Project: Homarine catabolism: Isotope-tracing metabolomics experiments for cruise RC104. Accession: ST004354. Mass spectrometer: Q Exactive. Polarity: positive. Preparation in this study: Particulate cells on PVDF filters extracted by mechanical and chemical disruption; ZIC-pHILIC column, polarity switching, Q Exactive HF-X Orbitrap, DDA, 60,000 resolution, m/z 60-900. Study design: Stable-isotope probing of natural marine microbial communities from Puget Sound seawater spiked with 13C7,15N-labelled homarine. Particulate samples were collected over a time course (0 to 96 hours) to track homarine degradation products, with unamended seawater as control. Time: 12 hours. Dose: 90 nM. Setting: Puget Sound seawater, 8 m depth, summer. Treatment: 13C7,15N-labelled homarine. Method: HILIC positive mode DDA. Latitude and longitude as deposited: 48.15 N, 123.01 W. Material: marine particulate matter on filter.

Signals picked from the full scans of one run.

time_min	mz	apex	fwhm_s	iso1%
11.03	163.073	1.2e4	21	-
11.03	99.532	1.0e4	27	-
11.03	173.092	9.7e3	16	-
11.03	286.944	8.7e3	6	-
11.03	244.202	8.7e3	11	-
11.03	252.218	7.8e3	9	-
11.05	129.102	4.5e4	49	-
11.05	253.141	4.2e4	13	-
11.05	106.042	3.2e4	48	-
11.05	164.077	1.9e4	23	-
11.05	366.499	1.9e4	44	-
11.05	352.160	1.1e4	16	-
11.05	290.269	7.6e3	35	-
11.07	179.102	3.0e4	23	-
11.07	103.077	2.0e4	24	-
11.07	276.138	1.5e4	22	-
11.07	112.089	1.4e4	36	-
11.07	132.984	1.2e4	19	-
11.07	171.098	1.0e4	24	-
11.07	123.049	1.0e4	22	-
11.07	142.123	9.7e3	100	-
11.07	162.095	8.7e3	15	-
11.07	365.500	8.4e3	27	-
11.10	180.105	5.9e4	23	-
11.10	94.546	2.6e4	15	-
11.10	176.992	2.4e4	44	-
11.10	198.004	2.2e4	54	-
11.10	356.118	2.1e4	18	-
11.10	68.050	1.7e4	127	-
11.10	213.981	1.7e4	44	-
11.10	203.139	1.4e4	19	-
11.10	128.071	1.3e4	67	-
11.10	183.036	1.3e4	38	-
11.10	178.098	1.2e4	18	-
11.10	277.144	1.0e4	7	-
11.10	108.039	1.0e4	43	-
11.10	143.082	8.7e3	27	-
11.10	230.248	8.3e3	6	-
11.12	152.983	4.0e4	75	-
11.12	278.141	3.5e4	13	-
11.12	175.108	2.3e4	18	-
11.12	161.014	1.3e4	40	-
11.12	160.097	1.2e4	25	-
11.12	165.147	1.1e4	44	-
11.14	95.050	3.2e4	27	-
11.14	192.087	1.1e4	30	-
11.14	134.097	1.0e4	21	-
11.14	172.153	8.7e3	41	-
11.16	199.014	3.5e4	58	-
11.16	117.955	2.8e4	45	-
11.16	250.129	2.6e4	24	-
11.16	183.034	2.1e4	55	-
11.16	143.045	1.6e4	46	-
11.16	257.124	1.3e4	21	-
11.16	112.089	1.2e4	11	-
11.16	123.055	7.1e3	18	-
11.16	256.166	6.6e3	20	-
11.18	112.076	4.0e4	44	-
11.18	158.081	1.2e4	45	-
11.18	608.009	1.1e4	43	-
11.18	98.072	8.2e3	31	-
11.18	82.053	8.2e3	62	-
11.18	274.187	7.5e3	12	-
11.21	161.063	3.0e4	17	-
11.21	102.055	2.8e4	22	-
11.21	215.146	1.5e4	32	-
11.21	199.961	1.0e4	18	-
11.21	295.927	1.0e4	17	-
11.21	172.955	9.9e3	22	-
11.21	256.263	8.9e3	51	-
11.21	188.092	8.1e3	12	-
11.21	555.537	7.8e3	10	-
11.21	429.137	7.6e3	12	-
11.23	217.118	2.7e4	15	-
11.23	114.559	1.9e4	65	-
11.23	191.103	1.8e4	16	-
11.23	307.911	1.6e4	8	-
11.23	368.496	1.3e4	49	-
11.23	279.159	9.4e3	80	-
11.23	305.907	8.5e3	8	-
11.23	341.944	8.3e3	12	-
11.23	289.929	8.1e3	11	-
11.25	159.017	2.5e4	47	-
11.25	293.930	2.4e4	11	-
11.25	291.933	2.1e4	15	-
11.25	197.117	1.3e4	18	-
11.25	112.089	1.0e4	7	-
11.25	221.957	8.6e3	10	-
11.25	96.045	8.5e3	15	-
11.25	244.118	7.2e3	14	-
11.28	141.006	6.1e4	39	19
11.28	180.073	3.4e4	17	-
11.28	198.097	2.5e4	6	-
11.28	285.144	2.5e4	22	-
11.28	198.965	2.2e4	10	-
11.28	146.081	2.1e4	34	-
11.28	309.908	2.1e4	7	-
11.28	252.904	1.8e4	6	-
11.28	268.881	1.8e4	8	-
11.28	250.907	1.8e4	7	-
